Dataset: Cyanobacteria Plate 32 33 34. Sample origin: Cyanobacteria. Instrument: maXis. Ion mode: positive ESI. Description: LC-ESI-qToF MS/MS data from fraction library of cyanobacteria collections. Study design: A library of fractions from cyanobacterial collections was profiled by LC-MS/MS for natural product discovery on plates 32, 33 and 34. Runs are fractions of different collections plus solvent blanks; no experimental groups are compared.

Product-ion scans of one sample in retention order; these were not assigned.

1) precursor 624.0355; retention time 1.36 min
127.9891 = 0.046
291.9392 = 0.048
331.9627 = 0.071
351.9594 = 0.055
391.9643 = 0.041
393.9738 = 0.134
413.9746 = 0.038
415.9741 = 0.046
455.9875 = 0.116
475.9898 = 0.084
477.9947 = 0.072
540.0064 = 0.183
558.0117 = 0.052
622.0279 = 1.000

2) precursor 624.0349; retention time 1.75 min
269.9367 = 0.036
289.9452 = 0.035
329.9596 = 0.043
331.9525 = 0.075
351.9579 = 0.063
393.9690 = 0.078
413.9739 = 0.062
455.9869 = 0.043
475.9919 = 0.087
477.9902 = 0.075
540.0052 = 0.174
541.0017 = 0.077
558.0179 = 0.053
622.0300 = 1.000

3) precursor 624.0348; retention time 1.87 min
287.9439 = 0.049
329.9555 = 0.053
331.9553 = 0.111
351.9584 = 0.057
352.9471 = 0.054
393.9695 = 0.057
413.9776 = 0.091
415.9753 = 0.087
455.9841 = 0.063
475.9890 = 0.075
477.9910 = 0.080
540.0066 = 0.154
558.0250 = 0.056
622.0295 = 1.000

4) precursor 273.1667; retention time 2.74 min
105.0697 = 0.038
107.0833 = 0.057
133.0993 = 0.063
161.0969 = 0.094
166.0824 = 0.038
179.1066 = 0.084
193.0811 = 0.036
195.0990 = 0.038
196.0477 = 0.041
197.1169 = 0.279
208.0760 = 0.085
243.0879 = 0.039
271.1459 = 0.061
273.1671 = 1.000

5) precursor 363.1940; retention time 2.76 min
105.0687 = 0.080
119.0847 = 0.062
135.0802 = 0.221
136.1112 = 0.080
168.1377 = 0.488
169.1436 = 0.061
248.0953 = 0.151
265.1219 = 1.000
266.1222 = 0.194
267.1176 = 0.090
320.1488 = 0.056
329.1722 = 0.064
332.1537 = 0.086
363.1924 = 0.447

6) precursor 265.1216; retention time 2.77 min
105.0714 = 0.049
134.0435 = 0.041
145.0176 = 0.034
151.0800 = 0.043
175.0622 = 0.056
182.0489 = 0.083
182.0814 = 0.063
182.1048 = 0.189
185.1138 = 1.000
186.1174 = 0.190
187.1218 = 0.038
197.0710 = 0.032
236.0655 = 0.041
262.9998 = 0.127

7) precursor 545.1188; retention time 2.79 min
172.0798 = 0.113
189.0214 = 0.082
195.0031 = 0.105
197.0217 = 0.061
212.0302 = 0.339
214.0318 = 0.072
238.0106 = 0.234
311.0996 = 0.118
313.0939 = 0.059
318.0796 = 0.064
352.1653 = 0.061
357.1043 = 0.175
499.1038 = 0.067
545.1166 = 1.000

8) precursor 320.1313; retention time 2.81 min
97.0104 = 0.096
97.0282 = 0.091
119.0724 = 0.057
125.0238 = 0.110
125.0554 = 0.061
162.9733 = 0.061
171.1174 = 0.055
180.0788 = 0.053
181.0874 = 0.058
197.1270 = 0.047
199.0948 = 0.048
203.0539 = 0.046
303.1252 = 0.053
320.1308 = 1.000

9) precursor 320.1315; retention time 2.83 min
109.1038 = 0.098
125.0213 = 0.093
143.0842 = 0.088
145.0963 = 0.085
147.0801 = 0.147
157.0973 = 0.101
161.0980 = 0.100
162.9725 = 0.105
173.0802 = 0.087
205.0857 = 0.090
240.9862 = 0.163
261.1514 = 0.122
318.2111 = 0.103
320.1305 = 1.000

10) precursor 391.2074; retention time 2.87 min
97.0105 = 0.110
105.0678 = 0.048
143.0852 = 0.029
180.0836 = 0.034
332.1516 = 0.047
342.1898 = 0.031
344.2027 = 0.034
358.2192 = 0.269
359.2271 = 0.039
374.2144 = 0.083
375.2168 = 0.046
376.2308 = 1.000
377.2304 = 0.051
391.2104 = 0.077

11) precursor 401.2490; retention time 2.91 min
100.1108 = 0.469
114.1265 = 0.309
136.0755 = 0.172
138.0918 = 0.207
154.1210 = 0.221
170.1160 = 0.807
186.1481 = 0.242
188.0522 = 1.000
204.0474 = 0.417
221.0722 = 0.191
227.1754 = 0.174
385.2361 = 0.219
392.2476 = 0.305
401.2489 = 0.925

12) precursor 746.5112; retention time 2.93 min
100.1117 = 0.178
138.0908 = 0.271
154.1228 = 0.250
170.1168 = 0.946
186.1482 = 0.197
188.0523 = 0.536
205.0791 = 0.267
456.2867 = 0.200
457.2725 = 0.222
714.4880 = 0.220
715.4830 = 0.220
743.4514 = 0.317
744.4570 = 0.212
746.5089 = 1.000

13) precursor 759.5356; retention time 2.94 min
114.1271 = 0.252
138.0907 = 0.119
140.1071 = 0.109
154.1219 = 0.104
170.1169 = 0.419
188.0525 = 0.671
189.0561 = 0.124
205.0790 = 0.436
450.2232 = 0.100
482.2452 = 0.102
545.3172 = 0.158
725.4430 = 0.176
727.4737 = 0.102
757.4684 = 1.000

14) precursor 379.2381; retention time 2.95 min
138.0911 = 0.154
170.1170 = 0.179
171.1486 = 0.153
185.1642 = 0.191
188.0531 = 1.000
189.0555 = 0.110
199.1437 = 0.089
205.0796 = 0.356
213.1592 = 0.092
273.1604 = 0.067
363.2236 = 0.260
363.7262 = 0.101
374.1897 = 0.081
379.2379 = 0.440

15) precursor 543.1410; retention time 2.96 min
154.1215 = 0.101
170.1171 = 0.117
171.1483 = 0.176
188.0525 = 1.000
189.0551 = 0.115
199.1438 = 0.204
205.0783 = 0.203
341.0837 = 0.112
363.2230 = 0.274
363.7252 = 0.096
379.2373 = 0.635
379.7383 = 0.258
464.1545 = 0.350
543.1405 = 0.260

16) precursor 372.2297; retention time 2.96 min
100.1111 = 0.097
138.0908 = 0.105
170.1169 = 0.102
171.1184 = 0.095
171.1474 = 0.328
186.1514 = 0.134
188.0524 = 1.000
189.0557 = 0.165
199.1425 = 0.138
205.0788 = 0.444
206.0823 = 0.119
213.1612 = 0.096
266.1499 = 0.092
356.2147 = 0.284

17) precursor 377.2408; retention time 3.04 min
138.0906 = 0.118
154.0670 = 0.071
154.1222 = 0.146
170.1174 = 0.215
171.1482 = 0.397
185.1638 = 0.155
188.0529 = 1.000
189.0550 = 0.120
199.1418 = 0.156
205.0794 = 0.538
213.1587 = 0.145
280.1672 = 0.103
363.2267 = 0.252
363.7248 = 0.131

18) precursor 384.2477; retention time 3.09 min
100.1116 = 0.051
138.0914 = 0.121
154.1226 = 0.119
170.1178 = 0.141
185.1655 = 0.313
186.1498 = 0.047
188.0531 = 1.000
189.0548 = 0.102
205.0796 = 0.372
213.1602 = 0.153
280.1696 = 0.113
370.2328 = 0.272
370.7345 = 0.112
374.1884 = 0.083

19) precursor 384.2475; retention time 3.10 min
100.1117 = 0.038
138.0911 = 0.126
154.1225 = 0.149
170.1178 = 0.161
185.1650 = 0.358
186.1493 = 0.072
188.0530 = 1.000
189.0561 = 0.096
205.0796 = 0.406
213.1600 = 0.191
280.1701 = 0.135
370.2330 = 0.267
370.7346 = 0.121
374.1904 = 0.056

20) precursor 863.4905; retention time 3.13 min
114.1277 = 0.801
115.1302 = 0.157
164.1068 = 0.304
299.1738 = 0.070
359.2332 = 0.555
360.2361 = 0.181
458.3028 = 0.222
459.3043 = 0.089
486.2950 = 0.201
543.3162 = 0.370
544.3174 = 0.141
734.4125 = 0.201
735.4149 = 0.150
863.4938 = 1.000

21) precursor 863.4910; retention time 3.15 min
114.1286 = 0.868
160.1332 = 0.089
164.1070 = 0.265
321.1820 = 0.084
359.2336 = 0.559
360.2363 = 0.203
384.1905 = 0.076
458.3015 = 0.201
486.2980 = 0.138
543.3185 = 0.488
544.3211 = 0.174
734.4103 = 0.219
735.4182 = 0.141
863.4911 = 1.000

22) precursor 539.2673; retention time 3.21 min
105.0668 = 0.086
115.0559 = 0.082
119.0821 = 0.080
154.1239 = 0.088
170.1173 = 0.089
188.0509 = 0.083
212.0288 = 0.096
244.1823 = 0.079
357.1094 = 0.082
386.2473 = 0.117
394.2523 = 0.091
400.2562 = 0.086
497.1381 = 0.103
539.2683 = 1.000

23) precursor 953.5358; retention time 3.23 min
150.0915 = 0.425
153.1382 = 0.151
170.1178 = 0.098
181.1327 = 0.641
182.1384 = 0.100
209.1280 = 0.845
210.1324 = 0.153
264.1720 = 0.111
268.1285 = 0.212
274.1448 = 0.125
309.1815 = 0.142
386.2097 = 0.533
387.2086 = 0.158
953.5355 = 1.000

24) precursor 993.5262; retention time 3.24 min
153.1401 = 0.058
181.1336 = 0.151
184.0527 = 0.193
186.0543 = 0.048
209.1286 = 0.223
268.1267 = 0.059
420.1653 = 0.083
421.1727 = 0.053
422.1672 = 0.071
437.2333 = 0.047
973.4788 = 0.196
974.4880 = 0.121
975.4738 = 0.143
993.5272 = 1.000

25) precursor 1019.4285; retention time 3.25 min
153.1386 = 0.201
181.1337 = 1.000
182.1364 = 0.153
209.1285 = 0.940
210.1293 = 0.163
228.0012 = 0.516
229.9990 = 0.564
268.1289 = 0.237
352.0522 = 0.188
464.1187 = 0.310
466.1154 = 0.214
1003.4121 = 0.166
1017.4274 = 0.570
1019.4245 = 0.438

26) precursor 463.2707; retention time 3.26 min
138.0911 = 0.455
155.1178 = 0.438
170.1170 = 0.756
186.1469 = 0.281
188.0527 = 1.000
237.1597 = 0.601
393.2541 = 0.618
393.7547 = 0.365
398.2444 = 0.551
399.2469 = 0.212
406.7596 = 0.276
454.7572 = 0.834
455.2601 = 0.335
463.2706 = 0.351

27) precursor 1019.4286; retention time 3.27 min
167.1160 = 0.575
181.1340 = 0.762
195.1130 = 0.554
209.1274 = 1.000
228.0023 = 0.651
229.9984 = 0.737
268.1293 = 0.328
387.0884 = 0.324
437.2366 = 0.326
452.1011 = 0.368
464.1161 = 0.378
466.1181 = 0.315
1017.4327 = 0.666
1019.4313 = 0.769

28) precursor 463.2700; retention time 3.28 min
138.0909 = 0.305
154.1237 = 0.179
170.1177 = 0.482
186.1481 = 0.265
188.0531 = 1.000
237.1596 = 0.430
393.2545 = 0.520
393.7549 = 0.277
398.2462 = 0.481
398.7447 = 0.249
406.7583 = 0.281
454.7556 = 0.444
455.2612 = 0.314
463.2704 = 0.227

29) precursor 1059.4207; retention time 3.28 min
181.1344 = 0.046
209.1274 = 0.049
228.0017 = 0.097
229.9993 = 0.053
464.1161 = 0.097
466.1153 = 0.043
537.1934 = 0.036
537.6972 = 0.041
538.1939 = 0.102
1015.4027 = 0.042
1020.4229 = 0.054
1041.4077 = 0.038
1057.4214 = 0.762
1059.4220 = 1.000

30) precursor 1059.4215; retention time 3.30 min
181.1334 = 0.059
209.1264 = 0.124
228.0003 = 0.070
229.9998 = 0.061
264.1707 = 0.043
268.1256 = 0.078
464.1154 = 0.042
537.6987 = 0.066
538.1969 = 0.051
538.7018 = 0.063
1013.3912 = 0.047
1039.4050 = 0.052
1057.4205 = 1.000
1059.4215 = 0.978
